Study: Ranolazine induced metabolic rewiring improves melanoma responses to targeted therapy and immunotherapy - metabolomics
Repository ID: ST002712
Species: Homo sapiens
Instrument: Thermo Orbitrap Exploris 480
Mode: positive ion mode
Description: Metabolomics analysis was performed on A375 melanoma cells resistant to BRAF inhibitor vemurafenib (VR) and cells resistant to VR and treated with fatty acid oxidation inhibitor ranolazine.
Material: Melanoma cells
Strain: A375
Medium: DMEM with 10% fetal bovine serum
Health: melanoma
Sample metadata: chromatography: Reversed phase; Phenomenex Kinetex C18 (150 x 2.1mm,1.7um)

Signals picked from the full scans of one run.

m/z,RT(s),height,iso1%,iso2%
450.379,227,5.9e4,-,-
769.053,227,5.8e4,-,-
180.099,227,5.2e4,-,-
816.562,227,4.8e4,-,-
175.131,227,4.1e4,-,-
110.071,227,6.4e5,-,-
153.113,227,6.3e5,-,-
566.889,227,5.8e5,-,-
165.113,227,4.6e5,-,-
634.876,227,4.2e5,-,-
131.082,227,3.9e5,-,-
242.925,227,3.8e5,-,-
794.568,227,3.7e5,79,-
167.129,227,3.5e5,-,-
116.144,227,3.4e5,-,-
754.537,227,3.2e5,51,-
129.066,227,3.0e5,-,-
130.159,227,2.9e5,-,-
702.864,227,2.7e5,-,-
103.087,227,2.6e5,-,-
122.097,227,2.4e5,-,-
169.145,227,2.4e5,-,-
330.204,227,2.3e5,-,-
70.065,227,2.2e5,-,-
150.128,227,2.1e5,-,-
446.888,227,2.1e5,-,-
727.453,227,2.1e5,51,-
378.900,227,2.0e5,-,-
158.154,227,2.0e5,-,-
194.140,227,1.8e5,-,-
248.164,227,1.8e5,-,-
70.593,227,1.7e5,-,-
624.847,227,1.7e5,-,-
84.064,227,1.6e5,-,-
514.875,227,1.5e5,-,-
172.094,227,1.4e5,-,-
371.316,227,1.4e5,-,-
310.913,227,1.4e5,-,-
184.133,227,1.3e5,-,-
289.177,227,1.2e5,-,-
834.600,227,1.2e5,-,-
72.081,227,1.2e5,-,-
142.098,227,1.2e5,-,-
342.264,227,1.1e5,-,-
154.134,227,1.1e5,-,-
280.264,227,9.8e4,-,-
196.156,227,9.6e4,-,-
189.113,227,8.5e4,-,-
178.123,227,8.2e4,-,-
816.589,227,7.9e4,-,-
232.115,227,7.9e4,-,-
176.143,227,7.8e4,-,-
788.567,227,7.3e4,-,-
200.165,227,7.1e4,-,-
856.585,227,6.9e4,-,-
312.362,227,6.9e4,-,-
944.558,227,6.7e4,-,-
136.112,227,5.9e4,-,-
70.705,227,5.8e4,-,-
233.150,227,5.7e4,-,-
90.091,227,5.2e4,-,-
111.092,227,7.0e5,-,-
780.552,227,6.3e5,61,-
112.087,227,4.9e5,-,-
756.552,227,4.7e5,52,-
806.568,227,4.1e5,59,-
121.966,227,3.8e5,-,-
155.129,227,3.7e5,-,-
441.189,227,3.0e5,21,-
113.107,227,2.7e5,-,-
188.024,227,2.7e5,-,-
774.601,227,2.6e5,59,-
103.956,227,2.4e5,-,-
88.076,227,2.3e5,-,-
99.092,227,2.2e5,-,-
836.617,227,2.2e5,52,-
158.096,227,2.2e5,-,-
114.091,227,2.0e5,-,-
783.069,227,1.9e5,48,-
194.154,227,1.7e5,-,-
76.039,227,1.6e5,-,-
766.574,227,1.6e5,-,-
771.576,227,1.4e5,87,-
315.084,227,1.3e5,-,-
114.103,227,1.3e5,-,-
105.954,227,1.3e5,-,-
257.168,227,1.2e5,-,-
86.097,227,1.2e5,-,-
125.107,227,1.2e5,-,-
182.190,227,1.1e5,-,-
129.102,227,1.1e5,-,-
199.180,227,1.1e5,-,-
798.601,227,9.6e4,-,-
143.082,227,9.3e4,-,-
175.090,227,8.6e4,-,-
808.077,227,8.4e4,70,-
186.149,227,8.3e4,-,-
269.138,227,7.8e4,-,-
820.622,227,7.7e4,-,-
830.570,227,7.3e4,-,-
145.979,227,7.1e4,-,-
139.098,227,7.1e4,-,-
770.060,227,6.7e4,-,-
796.525,227,6.6e4,-,-
822.600,227,6.3e4,-,-
187.126,227,5.2e4,-,-
732.554,228,6.7e5,44,-
156.042,228,6.5e5,-,-
772.586,228,5.4e5,51,-
810.602,228,4.9e5,51,-
798.541,228,4.6e5,38,-
84.510,228,3.7e5,-,-
98.512,228,2.8e5,-,-
182.962,228,2.7e5,-,-
718.575,228,2.7e5,43,-
224.989,228,2.6e5,-,-
744.591,228,2.4e5,46,-
794.606,228,2.0e5,81,-
768.590,228,2.0e5,54,-
200.972,228,2.0e5,-,-
84.621,228,1.5e5,-,-
824.559,228,1.4e5,-,-
87.401,228,1.3e5,-,-
212.201,228,1.3e5,-,-
833.587,228,1.1e5,-,-
716.559,228,1.1e5,-,-
858.598,228,1.1e5,-,-
706.538,228,1.0e5,-,-
130.134,228,8.6e4,-,-
273.097,228,7.0e4,-,-
770.510,228,5.8e4,-,-
862.555,228,5.6e4,-,-
81.047,228,4.3e5,-,-
226.217,228,3.3e5,-,-
230.140,228,2.8e5,-,-
720.554,228,2.2e5,-,-
354.932,228,2.1e5,-,-
482.275,228,1.3e5,-,-
792.590,228,1.3e5,49,-
221.994,228,1.1e5,-,-
748.529,228,1.0e5,-,-
740.557,228,9.5e4,-,-
502.293,228,1.1e5,-,-
156.990,228,5.1e5,-,-
115.963,228,3.4e5,-,-
404.732,229,4.1e5,-,-
504.345,229,3.1e5,-,-
129.524,229,2.3e5,-,-
415.132,229,2.1e5,-,-
313.929,229,1.7e5,-,-
374.105,229,1.7e5,-,-
254.248,229,1.4e5,-,-
432.764,229,9.1e5,57,-
248.148,229,9.0e5,38,-
393.740,229,8.5e5,-,-
140.962,229,8.5e5,-,-
99.011,229,8.2e5,-,-
142.959,229,7.5e5,20,-
226.012,229,7.1e5,-,-
389.727,229,6.8e5,50,-
241.204,229,6.5e5,51,-
167.986,229,5.7e5,-,-
92.503,229,5.5e5,-,-
153.993,229,5.4e5,-,-
143.981,229,4.8e5,-,-
131.023,229,4.6e5,-,-
112.967,229,4.5e5,-,-
414.764,229,4.4e5,-,-
286.892,229,4.3e5,-,-
398.732,229,4.1e5,79,-
424.242,229,4.1e5,-,-
264.132,229,4.1e5,-,-
84.081,229,3.9e5,-,-
178.991,229,3.8e5,-,-
423.740,229,3.8e5,-,-
501.234,229,3.4e5,-,-
386.750,229,3.3e5,-,-
100.932,229,3.2e5,-,-
419.766,229,3.1e5,-,-
267.268,229,3.1e5,-,-
385.748,229,3.0e5,-,-
424.766,229,2.9e5,-,-
213.946,229,2.9e5,-,-
92.006,229,2.5e5,-,-
165.983,229,2.2e5,-,-
860.510,229,2.2e5,-,-
494.730,229,2.1e5,-,-
175.480,229,2.0e5,-,-
185.997,229,2.0e5,-,-
119.515,229,2.0e5,-,-
172.977,229,1.6e5,-,-
155.974,229,1.4e5,-,-
98.015,229,9.2e5,-,-
117.028,229,8.9e5,-,-
203.022,229,7.8e5,-,-
413.756,229,7.0e5,69,-
91.009,229,6.5e5,-,-
406.758,229,6.1e5,-,-
142.991,229,6.0e5,-,-
493.729,229,5.6e5,90,-
